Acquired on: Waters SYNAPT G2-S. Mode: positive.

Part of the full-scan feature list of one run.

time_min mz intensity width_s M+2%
1.65 167.117 8.4e2 7 -
1.68 163.123 2.6e3 10 -
1.68 152.022 1.2e3 22 -
1.70 137.107 1.2e3 15 -
1.70 289.046 8.0e2 31 -
1.72 309.003 5.5e2 28 -
1.73 167.071 1.3e3 15 -
1.73 834.243 7.7e2 7 -
1.73 212.035 5.2e2 20 -
1.73 210.087 5.0e2 18 -
1.75 233.140 1.2e3 9 -
1.75 126.091 9.3e2 6 -
1.75 184.132 8.6e2 11 -
1.75 283.111 5.1e2 11 -
1.75 223.107 4.9e2 18 -
1.77 536.163 1.3e3 24 -
1.80 293.030 5.8e2 31 -
1.82 178.134 7.9e2 9 -
1.82 224.017 7.0e2 28 -
1.82 228.127 7.0e2 17 -
1.84 210.185 2.2e3 10 -
1.84 159.092 1.7e3 11 -
1.84 119.060 1.0e3 9 -
1.84 180.149 8.7e2 6 -
1.85 181.133 1.1e3 10 -
1.87 193.133 2.3e3 9 -
1.87 164.107 8.0e2 9 -
1.87 208.064 5.5e2 8 -
1.89 151.075 1.0e3 8 -
1.92 188.074 1.0e3 8 -
1.92 224.030 8.2e2 13 -
1.92 297.123 7.3e2 23 -
1.92 255.977 7.0e2 21 -
1.92 133.076 6.3e2 8 -
1.92 203.118 6.1e2 11 -
1.93 104.107 2.6e3 30 -
1.93 121.076 1.4e3 7 -
1.93 154.098 1.1e3 8 -
1.93 141.102 1.0e3 13 -
1.93 107.060 5.5e2 8 -
1.93 384.274 5.0e2 8 -
1.93 520.336 4.8e2 9 -
1.95 206.046 2.0e3 30 -
1.95 139.123 1.2e3 8 -
1.95 186.059 7.2e2 8 -
1.97 143.081 7.9e2 7 -
1.99 128.107 1.8e3 6 -
1.99 340.183 5.1e2 10 -
2.00 136.048 1.8e3 30 -
2.00 124.076 1.6e3 7 -
2.00 169.134 1.2e3 15 -
2.00 331.072 7.1e2 17 -
2.00 143.089 6.3e2 11 -
2.02 479.071 2.2e3 26 -
2.02 496.338 9.9e2 6 -
2.02 291.047 5.2e2 12 -
2.04 495.045 1.8e3 23 -
2.04 115.087 5.6e2 7 -
2.07 152.107 1.8e3 14 -
2.07 148.076 9.7e2 16 -
2.07 100.112 8.3e2 4 -
2.07 371.165 6.7e2 15 -
2.09 167.068 1.4e3 5 -
2.09 463.096 1.0e3 15 -
2.09 138.091 1.0e3 11 -
2.09 371.167 9.4e2 10 -
2.09 339.122 7.4e2 25 -
2.09 613.183 7.1e2 19 -
2.09 158.129 6.8e2 4 -
2.09 208.133 5.7e2 27 -
2.09 496.048 4.8e2 17 -
2.11 129.102 2.2e3 6 -
2.11 167.117 1.9e3 7 -
2.11 372.238 1.7e3 15 -
2.11 293.074 1.3e3 12 -
2.11 252.159 1.3e3 14 -
2.11 128.082 1.3e3 8 -
2.11 240.003 8.7e2 24 -
2.11 244.154 8.4e2 9 -
2.11 397.070 8.1e2 11 -
2.11 309.048 7.5e2 13 -
2.11 126.077 7.1e2 8 -
2.11 127.071 7.0e2 25 -
2.11 264.038 6.8e2 9 -
2.11 165.055 6.1e2 12 -
2.11 262.165 5.9e2 5 -
2.11 145.134 5.6e2 9 -
2.11 407.168 5.5e2 13 -
2.11 184.108 5.4e2 8 -
2.11 158.060 5.0e2 20 -
2.11 309.145 4.8e2 10 -
2.12 227.139 2.5e3 8 -
2.12 154.072 1.9e3 6 -
2.12 134.060 1.7e3 9 -
2.12 270.095 1.5e3 9 -
2.12 320.096 1.5e3 9 -
2.12 256.118 1.3e3 11 -
2.12 249.069 1.2e3 7 -
2.12 182.081 1.2e3 14 -
2.12 482.359 1.2e3 5 -
2.12 216.102 1.1e3 7 -
2.12 224.029 1.0e3 26 -
2.12 274.128 1.0e3 9 -
2.12 210.087 1.0e3 5 -
2.12 123.092 9.8e2 9 -
2.12 272.094 9.0e2 24 -
2.12 122.060 8.7e2 8 -
2.12 106.065 7.8e2 11 -
2.12 228.123 7.0e2 32 -
2.12 464.099 6.6e2 15 -
2.12 292.138 6.2e2 10 -
2.12 191.106 6.1e2 19 -
2.12 242.113 6.0e2 13 -
2.12 242.102 5.9e2 17 -
2.12 209.118 5.8e2 13 -
2.12 427.171 5.7e2 10 -
2.14 130.086 2.5e3 26 -
2.14 336.070 2.4e3 10 -
2.14 149.060 1.3e3 8 -
2.14 252.121 1.2e3 13 -
2.14 326.072 1.1e3 12 -
2.14 229.120 9.4e2 13 -
2.14 239.106 8.6e2 19 -
2.14 296.064 8.6e2 7 -
2.14 209.103 8.5e2 23 -
2.14 289.124 8.2e2 7 -
2.14 409.181 8.1e2 13 -
2.14 184.097 7.9e2 16 -
2.14 425.156 7.6e2 16 -
2.14 211.108 7.2e2 22 -
2.14 248.126 7.2e2 16 -
2.14 202.048 6.7e2 7 -
2.14 388.135 6.5e2 10 -
2.14 140.070 6.5e2 12 -
2.14 262.128 6.2e2 14 -
2.14 196.133 6.1e2 14 -
2.14 411.197 5.3e2 9 -
2.14 240.101 4.9e2 14 -
2.14 250.111 4.8e2 5 -
2.16 238.105 2.2e3 10 -
2.16 301.212 2.2e3 14 -
2.16 187.123 1.9e3 22 -
2.16 266.137 1.9e3 10 -
2.16 246.133 1.5e3 16 -
2.16 255.074 1.4e3 12 -
2.16 278.136 1.1e3 7 -
2.16 326.196 9.3e2 12 -
2.16 404.110 8.0e2 12 -
2.16 174.092 8.0e2 8 -
2.16 149.096 7.1e2 28 -
2.16 261.097 7.0e2 13 -
2.16 192.087 6.8e2 16 -
2.16 286.069 6.6e2 5 -
2.16 326.037 5.8e2 25 -
2.16 136.039 5.7e2 27 -
2.16 226.068 5.6e2 12 -
2.16 282.111 5.6e2 8 -
2.16 235.133 5.2e2 31 -
2.16 302.140 5.2e2 10 -
2.16 161.071 4.8e2 12 -
2.19 190.123 2.6e3 16 -
2.19 152.057 2.2e3 34 -
2.19 190.062 2.2e3 17 -
2.19 313.031 1.9e3 11 -
2.19 319.127 1.5e3 10 -
2.19 264.121 1.4e3 10 -
2.19 374.253 1.4e3 23 -
2.19 167.056 1.4e3 13 -
2.19 309.110 1.4e3 17 -
2.19 133.064 1.3e3 19 -
2.19 291.084 1.3e3 13 -
2.19 205.097 1.2e3 25 -
2.19 280.092 1.2e3 12 -
2.19 246.023 1.1e3 10 -
2.19 191.081 1.0e3 23 -
2.19 255.117 1.0e3 11 -
2.19 248.064 9.6e2 22 -
2.19 344.207 9.0e2 18 -
2.19 365.102 8.8e2 20 -
2.19 248.090 8.5e2 9 -
2.19 275.053 8.3e2 12 -
2.19 415.100 8.1e2 11 -
2.19 310.146 8.0e2 16 -
2.19 350.086 7.5e2 29 -
2.19 399.128 7.4e2 14 -
2.19 310.163 6.9e2 9 -
2.19 330.226 6.8e2 12 -
2.19 313.070 6.6e2 10 -
2.19 120.081 6.6e2 28 -
2.19 268.154 6.3e2 18 -
2.19 459.125 6.3e2 11 -
2.19 171.113 6.3e2 14 -
2.19 439.100 6.2e2 14 -
2.19 226.180 6.2e2 27 -
2.19 255.101 6.1e2 20 -
2.19 221.128 6.1e2 21 -
2.19 223.095 5.8e2 18 -
2.19 290.123 5.8e2 13 -
2.19 198.112 5.8e2 21 -
2.19 151.112 5.7e2 25 -
2.19 158.095 5.6e2 17 -
2.19 249.110 5.6e2 13 -
2.19 303.134 5.6e2 6 -
2.19 203.035 5.5e2 8 -
2.19 489.102 5.3e2 7 -
2.19 487.101 5.1e2 6 -
2.20 162.055 2.6e3 17 -
2.20 185.071 2.4e3 17 -
2.20 308.104 2.2e3 21 -
2.20 208.071 2.0e3 16 -
2.20 122.024 1.7e3 20 -
2.20 267.101 1.3e3 17 -
2.20 242.139 1.3e3 10 -
2.20 212.092 1.1e3 17 -
2.20 270.077 1.1e3 7 -
2.20 185.129 1.1e3 8 -
2.20 335.100 1.0e3 16 -
2.20 147.044 9.1e2 15 -
2.20 163.042 8.9e2 12 -
2.20 271.048 8.2e2 10 -
2.20 214.107 7.9e2 18 -
2.20 249.126 7.9e2 13 -
2.20 285.112 7.5e2 21 -
2.20 197.092 7.4e2 18 -
2.20 206.118 7.3e2 26 -
2.20 147.055 7.1e2 16 -
2.20 423.139 6.6e2 8 -
2.20 295.151 6.4e2 10 -
2.20 328.212 6.1e2 19 -
2.20 181.072 6.1e2 15 -
2.20 135.030 5.8e2 28 -
2.20 310.128 5.7e2 11 -
2.20 326.378 5.6e2 27 -
2.20 128.028 5.4e2 7 -
2.20 163.087 4.9e2 24 -
2.20 108.081 4.8e2 12 -
2.22 179.118 2.3e3 8 -
2.22 125.107 2.3e3 7 -
2.22 215.103 1.4e3 15 -
2.22 209.093 1.3e3 15 -
2.22 216.123 1.2e3 30 -
2.22 208.096 1.1e3 20 -
2.22 194.081 1.0e3 14 -
2.22 151.087 9.5e2 25 -
2.22 220.144 7.3e2 5 -
2.22 230.101 6.8e2 19 -
2.22 193.097 6.8e2 24 -
2.22 178.087 6.7e2 14 -
2.22 401.122 6.3e2 19 -
2.22 217.097 6.3e2 16 -
2.22 169.097 6.1e2 18 -
2.22 210.075 5.7e2 15 -
2.22 162.113 5.6e2 8 -
2.22 204.068 5.4e2 45 -
2.22 210.111 5.3e2 13 -
2.22 269.110 5.1e2 18 -
2.22 293.149 4.9e2 15 -
2.22 186.058 4.9e2 25 -
2.24 298.201 2.1e3 11 -
2.24 419.132 2.0e3 20 -
2.24 219.124 1.7e3 9 -
2.24 107.049 1.6e3 20 -
2.24 100.076 1.0e3 13 -
2.24 250.143 8.0e2 22 -
2.24 133.075 8.0e2 12 -
2.24 116.049 7.3e2 16 -
2.24 223.144 7.2e2 19 -
2.24 133.050 6.0e2 18 -
2.24 267.080 4.8e2 16 -
2.25 301.139 2.6e3 21 -
2.25 123.044 2.1e3 20 -
2.25 202.107 1.5e3 14 -
2.25 298.114 1.4e3 22 -
2.25 350.123 1.2e3 18 -
2.25 224.128 1.1e3 15 -
2.25 137.060 8.8e2 27 -
2.25 134.027 8.6e2 10 -
2.25 762.217 7.2e2 39 -
2.25 187.108 6.5e2 26 -
2.25 146.081 6.4e2 32 -
2.25 312.130 6.3e2 21 -
2.25 253.119 6.3e2 20 -
2.25 194.117 5.8e2 46 -
2.25 167.107 5.2e2 18 -
2.25 273.143 5.1e2 11 -
2.25 142.097 5.0e2 15 -
2.27 233.092 1.6e3 26 -
2.27 116.107 1.2e3 6 -
2.27 181.086 1.1e3 23 -
2.27 187.181 9.1e2 8 -
2.27 138.050 8.8e2 17 -
2.27 128.071 8.5e2 56 -
2.27 110.035 7.5e2 27 -
2.27 143.118 6.0e2 8 -
2.27 376.055 5.3e2 6 -
2.27 283.166 5.1e2 13 -
2.27 164.070 4.8e2 20 -
2.29 834.239 2.1e3 58 -
2.29 283.128 1.5e3 21 -
2.29 120.044 1.1e3 17 -
2.29 266.139 9.7e2 10 -
2.29 238.093 7.7e2 19 -
2.29 115.075 7.2e2 6 -
2.29 472.092 7.0e2 11 -
2.29 121.040 6.8e2 18 -
2.29 310.176 6.0e2 19 -
2.29 250.165 5.7e2 7 -
2.29 163.059 5.4e2 21 -
2.31 450.110 1.7e3 32 -
2.31 112.076 1.0e3 25 -
2.31 355.070 7.6e2 37 -
2.31 172.108 7.3e2 16 -
2.31 255.065 7.1e2 26 -
2.31 141.066 7.1e2 25 -
2.31 188.092 7.0e2 21 -
2.31 287.146 6.6e2 25 -
2.31 251.102 6.5e2 17 -
2.31 497.120 5.7e2 11 -
2.32 232.154 1.6e3 8 -
2.32 275.079 7.1e2 23 -
2.32 281.149 6.4e2 28 -
2.32 174.055 5.8e2 18 -
2.32 226.038 5.4e2 13 -
2.34 136.076 9.2e2 19 -
2.34 231.170 8.5e2 21 -
2.34 355.043 8.5e2 5 -
2.34 178.025 7.8e2 22 -
2.34 123.117 5.9e2 11 -
2.34 195.076 5.5e2 18 -
2.34 127.061 5.0e2 17 -
2.36 218.138 1.4e3 8 -
2.36 181.033 1.2e3 23 -
2.36 197.007 9.3e2 33 -
2.36 209.128 7.2e2 37 -
2.36 109.101 6.5e2 36 -
2.36 252.160 5.9e2 6 -
2.36 175.086 5.9e2 21 -
2.36 190.144 5.5e2 15 -
2.37 113.023 1.2e3 35 -
2.37 200.091 1.0e3 28 -
2.37 154.086 8.8e2 11 -
2.37 257.030 8.5e2 21 -
2.37 364.124 7.2e2 9 -
2.39 103.054 2.4e3 10 -
2.39 267.134 5.4e2 16 -
2.39 219.139 4.8e2 12 -
2.41 206.081 1.9e3 9 -
2.41 394.148 9.2e2 17 -
2.41 613.178 6.5e2 16 -
2.43 137.071 1.1e3 9 -
2.43 190.107 7.5e2 15 -
2.45 125.071 2.0e3 23 -
2.45 314.092 1.1e3 19 -
2.45 368.170 8.6e2 24 -
2.45 257.047 5.6e2 15 -
2.45 634.184 5.5e2 12 -
2.45 424.196 5.4e2 28 -
2.45 835.252 5.2e2 6 -
2.47 282.133 1.6e3 10 -
2.47 612.182 1.6e3 44 -
2.47 253.154 8.4e2 23 -
2.47 300.143 8.0e2 11 -
2.47 808.256 7.7e2 9 -
2.47 299.160 6.1e2 26 -
2.47 223.108 5.1e2 32 -
2.49 179.118 1.4e3 7 -
2.49 355.049 9.8e2 31 -
2.49 310.162 5.1e2 15 -
2.49 150.057 4.9e2 8 -
2.49 270.094 4.8e2 14 -
2.51 720.717 1.2e3 26 -
2.51 712.203 8.1e2 10 -
2.51 231.140 5.5e2 14 -
2.52 633.181 2.5e3 19 -
2.52 160.076 2.4e3 6 -
2.52 274.079 2.2e3 36 -
2.52 791.224 1.7e3 14 -
2.52 799.738 1.5e3 22 -
2.52 186.076 1.1e3 31 -
2.52 641.694 6.0e2 12 -
2.52 633.683 5.1e2 12 -
2.52 326.075 5.0e2 18 -
2.54 154.097 1.5e3 26 -
2.54 111.092 1.1e3 24 -
2.54 791.724 7.5e2 12 -
2.54 416.263 5.4e2 27 -
2.56 239.139 1.3e3 35 -
2.57 134.097 1.2e3 19 -
2.57 178.089 9.9e2 26 -
2.57 281.051 7.7e2 49 -
2.57 275.082 6.1e2 10 -
2.57 613.181 5.9e2 11 -
2.59 230.139 1.8e3 19 -
2.59 687.200 1.4e3 45 -
2.59 212.128 6.7e2 14 -
2.59 140.107 6.5e2 27 -
2.59 162.091 6.5e2 14 -
2.61 152.071 2.3e3 36 -
2.61 172.097 1.2e3 18 -
2.61 177.055 9.6e2 24 -
